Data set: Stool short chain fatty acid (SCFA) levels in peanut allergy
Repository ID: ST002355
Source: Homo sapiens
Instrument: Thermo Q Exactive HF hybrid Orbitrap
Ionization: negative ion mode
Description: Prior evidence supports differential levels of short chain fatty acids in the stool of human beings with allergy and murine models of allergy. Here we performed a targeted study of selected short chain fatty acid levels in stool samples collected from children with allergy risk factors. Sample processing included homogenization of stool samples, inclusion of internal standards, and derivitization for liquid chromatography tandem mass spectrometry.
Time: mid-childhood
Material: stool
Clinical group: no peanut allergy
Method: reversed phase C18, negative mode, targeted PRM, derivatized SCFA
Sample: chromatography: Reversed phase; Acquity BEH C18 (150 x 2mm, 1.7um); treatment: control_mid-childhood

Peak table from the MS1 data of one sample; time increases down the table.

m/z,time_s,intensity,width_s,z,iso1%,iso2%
231.087,565,7.4e3,2,-,-,-
212.910,565,7.2e3,8,-,-,-
199.939,565,6.7e3,6,-,-,-
209.012,565,6.1e3,2,-,-,-
182.899,565,1.5e4,78,-,-,-
285.170,565,7.4e3,5,-,-,-
182.988,565,6.9e3,7,-,-,-
218.970,565,6.4e3,6,-,-,-
371.189,566,8.4e3,10,-,-,-
209.935,566,8.0e3,9,-,-,-
417.116,566,7.5e3,2,-,-,-
293.885,566,1.5e4,13,-,-,-
301.918,566,1.3e4,12,-,-,-
292.870,566,9.7e3,12,-,-,-
174.001,566,7.8e3,12,-,-,-
197.922,566,6.5e3,8,-,-,-
387.148,566,6.0e3,4,-,-,-
383.207,566,2.3e4,5,1,25,-
337.202,566,2.0e4,3,-,-,-
265.851,566,1.9e4,13,-,-,-
309.879,566,1.2e4,12,-,-,-
459.884,566,6.5e3,1,-,-,-
388.878,566,6.0e3,4,-,-,-
352.853,567,1.8e4,15,-,-,-
300.099,567,1.5e4,2,-,-,-
345.170,567,1.2e4,4,-,-,-
490.096,567,1.2e4,3,-,-,-
495.088,567,7.4e3,2,-,-,-
209.833,567,1.3e4,12,-,-,-
165.893,567,1.1e4,11,-,-,-
415.137,567,1.1e4,2,-,-,-
463.077,567,8.9e3,1,-,-,-
187.873,567,7.6e3,9,-,-,-
261.892,567,9.5e3,10,-,-,-
464.878,567,8.4e3,9,-,-,-
386.862,567,8.1e3,10,-,-,-
459.127,567,7.0e3,3,-,-,-
420.907,567,6.9e3,2,-,-,-
395.151,567,6.2e3,3,-,-,-
423.099,568,1.3e4,6,-,-,-
215.009,568,1.2e4,4,-,-,-
168.919,568,6.7e3,6,-,-,-
173.117,568,2.4e4,10,-,-,-
227.128,568,1.1e4,5,-,-,-
366.874,568,1.0e4,12,-,-,-
420.841,568,9.0e3,12,-,-,-
178.814,568,8.6e3,13,-,-,-
403.878,568,7.0e3,3,-,-,-
383.143,568,6.5e3,7,-,-,-
290.873,569,1.8e4,13,-,-,-
174.997,569,1.4e4,2,-,-,-
339.048,569,9.6e3,1,-,-,-
176.816,569,8.1e3,2,-,-,-
212.100,569,7.5e3,2,-,-,-
186.113,569,6.2e3,4,-,-,-
297.061,569,1.7e4,9,-,-,-
356.924,569,1.3e4,3,-,-,-
325.148,569,1.3e4,12,-,-,-
429.859,569,1.3e4,15,-,-,-
248.909,569,1.1e4,12,-,-,-
162.911,569,1.0e4,4,-,-,-
369.127,569,1.0e4,3,-,-,-
277.184,569,8.9e3,12,-,-,-
398.886,569,7.4e3,13,-,-,-
327.044,569,1.5e4,2,-,-,-
405.060,569,2.2e4,5,-,-,-
359.170,569,1.9e4,3,-,-,-
265.148,569,1.9e4,13,-,-,-
174.914,569,1.6e4,11,-,-,-
354.119,569,1.5e4,5,-,-,-
200.986,569,1.3e4,14,-,-,-
277.015,570,1.6e4,5,-,-,-
319.049,570,2.4e4,5,-,-,-
376.013,570,2.1e4,5,-,-,-
450.037,570,1.9e4,4,-,-,-
423.146,570,1.4e4,5,-,-,-
390.901,570,1.3e4,4,-,-,-
315.139,571,2.2e4,4,-,-,-
232.935,571,2.1e4,18,-,-,-
196.116,571,1.9e4,4,-,-,-
228.963,571,1.9e4,6,-,-,-
333.015,571,1.7e4,4,-,-,-
160.914,571,1.7e4,4,-,-,-
204.956,571,1.3e4,14,-,-,-
187.934,571,2.2e4,6,-,-,-
277.178,571,2.2e4,3,-,-,-
297.244,571,2.1e4,7,-,-,-
257.913,571,2.1e4,37,-,-,-
223.127,571,2.0e4,4,-,-,-
174.996,571,1.7e4,7,-,-,-
339.019,571,1.6e4,5,-,-,-
415.043,571,1.5e4,2,-,-,-
237.101,571,2.1e4,3,-,-,-
224.658,571,1.7e4,2,-,-,-
322.913,571,1.7e4,5,-,-,-
181.016,571,1.2e4,9,-,-,-
246.964,572,2.0e4,4,-,-,-
340.008,572,1.9e4,4,-,-,-
156.924,573,1.5e4,12,-,-,-
210.936,573,1.3e4,4,-,-,-
